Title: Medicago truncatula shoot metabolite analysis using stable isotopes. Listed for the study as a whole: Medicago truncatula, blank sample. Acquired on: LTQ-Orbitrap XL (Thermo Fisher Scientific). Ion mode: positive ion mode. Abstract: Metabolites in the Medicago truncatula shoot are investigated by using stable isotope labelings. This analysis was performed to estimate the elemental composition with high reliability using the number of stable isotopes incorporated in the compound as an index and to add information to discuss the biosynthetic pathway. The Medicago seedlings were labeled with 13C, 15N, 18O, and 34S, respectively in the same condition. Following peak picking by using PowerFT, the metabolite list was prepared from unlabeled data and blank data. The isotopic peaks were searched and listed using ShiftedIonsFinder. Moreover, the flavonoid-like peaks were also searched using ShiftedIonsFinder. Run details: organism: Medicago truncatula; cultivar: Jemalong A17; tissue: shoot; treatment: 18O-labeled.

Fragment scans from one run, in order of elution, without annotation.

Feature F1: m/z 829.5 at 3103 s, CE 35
333.3;10,
519.4;100,
520.4;28,
551.3;39,
552.4;11,
731.5;5

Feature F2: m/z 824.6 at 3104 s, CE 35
569.6;35,
680.9;17,
682.7;36,
683.8;100,
700.6;16,
714.7;16,
738.9;22,
760.5;18,
763.4;18,
765.6;18,
780.4;27,
781.6;36,
805.7;37,
806.8;70

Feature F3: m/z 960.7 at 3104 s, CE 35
681.4;100,
682.0;22,
682.6;87,
683.7;10,
703.8;10,
786.7;13,
797.6;26,
798.4;9,
813.6;7,
897.6;11,
924.7;7,
932.7;8,
942.1;21,
942.9;24

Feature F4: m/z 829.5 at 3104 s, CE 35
333.4;9,
519.4;100,
520.4;25,
551.4;39,
552.5;10,
731.6;5

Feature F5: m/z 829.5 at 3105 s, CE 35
333.3;9,
519.4;100,
520.4;24,
551.4;44,
552.5;11,
731.6;5

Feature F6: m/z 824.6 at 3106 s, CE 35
497.5;23,
519.6;26,
565.6;18,
567.3;22,
569.4;100,
681.3;27,
682.5;88,
683.6;42,
742.9;18,
779.0;21,
780.2;29,
781.4;18,
805.8;45,
806.8;33

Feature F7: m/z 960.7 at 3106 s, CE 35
519.5;10,
520.4;11,
619.2;7,
630.7;7,
665.7;6,
681.4;100,
682.5;56,
683.5;16,
703.6;6,
797.4;27,
914.2;6,
925.5;7,
941.6;9,
942.8;7

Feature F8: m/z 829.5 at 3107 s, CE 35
333.3;8,
519.4;100,
520.4;25,
551.4;45,
552.4;12,
731.5;4,
771.5;4

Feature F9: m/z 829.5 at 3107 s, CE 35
333.4;9,
519.4;100,
520.4;24,
551.4;44,
552.3;10,
731.5;4

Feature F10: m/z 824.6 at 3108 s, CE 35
497.5;56,
535.2;35,
569.4;100,
681.3;26,
682.0;38,
682.8;42,
683.7;72,
764.6;75,
765.6;25,
777.6;37,
779.4;34,
780.5;27,
805.6;49,
806.6;86

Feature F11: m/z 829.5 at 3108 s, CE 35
333.3;8,
519.4;100,
520.4;24,
551.4;48,
552.4;13,
731.5;5,
771.6;4

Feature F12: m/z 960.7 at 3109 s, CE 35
519.4;9,
619.6;7,
649.5;6,
681.4;100,
682.5;38,
683.4;12,
772.4;7,
797.1;13,
815.5;7,
830.2;6,
898.7;7,
916.4;14,
942.0;31,
943.3;7

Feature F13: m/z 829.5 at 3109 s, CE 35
333.3;7,
519.4;100,
520.4;22,
551.4;47,
552.3;13,
771.6;5

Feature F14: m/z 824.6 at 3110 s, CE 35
497.5;24,
547.4;26,
551.6;18,
568.9;12,
569.5;100,
627.6;12,
681.6;24,
682.7;22,
683.8;13,
777.5;11,
779.5;15,
781.9;16,
805.5;18,
806.7;14

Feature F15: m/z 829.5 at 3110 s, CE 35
333.3;7,
519.4;100,
520.4;32,
551.4;50,
552.4;16,
731.5;5,
771.6;5

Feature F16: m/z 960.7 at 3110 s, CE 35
405.2;6,
601.3;9,
619.2;8,
649.6;12,
679.5;5,
681.3;100,
682.3;36,
689.6;6,
797.6;17,
798.6;6,
901.7;7,
925.2;7,
941.8;15,
942.7;7

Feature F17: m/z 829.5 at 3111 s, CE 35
333.3;8,
519.4;100,
520.4;22,
551.3;52,
552.4;13,
731.5;5,
757.6;5,
771.5;5

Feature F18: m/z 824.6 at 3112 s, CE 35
497.5;33,
551.5;8,
569.4;100,
571.4;8,
682.4;14,
683.5;16,
684.1;11,
777.8;8,
779.4;10,
780.4;19,
781.7;7,
787.8;11,
805.5;11,
806.5;17

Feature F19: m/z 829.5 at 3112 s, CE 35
333.4;7,
519.4;100,
520.4;24,
551.4;58,
552.4;12,
731.5;4,
771.6;6

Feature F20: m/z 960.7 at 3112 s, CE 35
341.4;10,
383.5;6,
601.5;9,
619.5;17,
648.7;6,
681.4;100,
682.5;56,
703.7;12,
797.4;8,
884.0;6,
899.6;8,
900.6;8,
942.1;12,
943.0;8

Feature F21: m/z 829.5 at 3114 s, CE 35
333.3;7,
519.4;100,
520.5;23,
551.4;62,
552.4;18,
771.5;6

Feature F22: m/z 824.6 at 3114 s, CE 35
351.4;11,
497.5;29,
533.6;6,
569.4;100,
581.7;8,
609.7;6,
649.6;6,
682.7;12,
683.7;7,
701.0;9,
777.6;7,
778.8;7,
805.6;7,
806.7;12

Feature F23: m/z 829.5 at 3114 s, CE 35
333.2;8,
519.3;100,
520.4;30,
551.4;72,
552.3;22,
731.5;5,
771.5;6,
772.5;4

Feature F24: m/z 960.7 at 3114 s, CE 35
519.4;12,
619.5;14,
630.8;6,
681.4;100,
682.4;37,
683.5;11,
755.8;9,
811.3;7,
899.5;6,
913.6;7,
940.4;6,
941.2;7,
942.2;10,
943.5;6

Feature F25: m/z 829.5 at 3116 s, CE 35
333.4;7,
493.4;4,
519.4;100,
520.3;23,
551.4;92,
552.4;21,
731.6;5,
771.5;7

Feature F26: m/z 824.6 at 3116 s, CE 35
351.6;9,
497.5;21,
519.4;5,
555.6;7,
561.7;4,
569.4;100,
637.7;4,
681.7;12,
682.7;21,
683.7;15,
780.7;6,
781.5;7,
805.6;7,
806.8;8

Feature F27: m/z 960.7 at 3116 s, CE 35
519.3;10,
587.4;7,
619.3;21,
663.4;11,
665.4;11,
681.5;100,
682.5;54,
683.4;18,
752.8;6,
797.7;8,
827.6;9,
829.8;8,
916.5;9,
942.7;30

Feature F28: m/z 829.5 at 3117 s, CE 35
333.3;7,
493.3;5,
519.4;92,
520.4;22,
551.4;100,
552.4;25,
731.5;4,
771.6;8

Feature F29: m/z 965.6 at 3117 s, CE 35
519.4;7,
681.4;100,
682.4;5,
687.5;39,
803.6;9

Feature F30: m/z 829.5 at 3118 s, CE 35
333.3;6,
493.4;6,
519.3;77,
520.4;18,
551.4;100,
552.3;28,
771.5;8
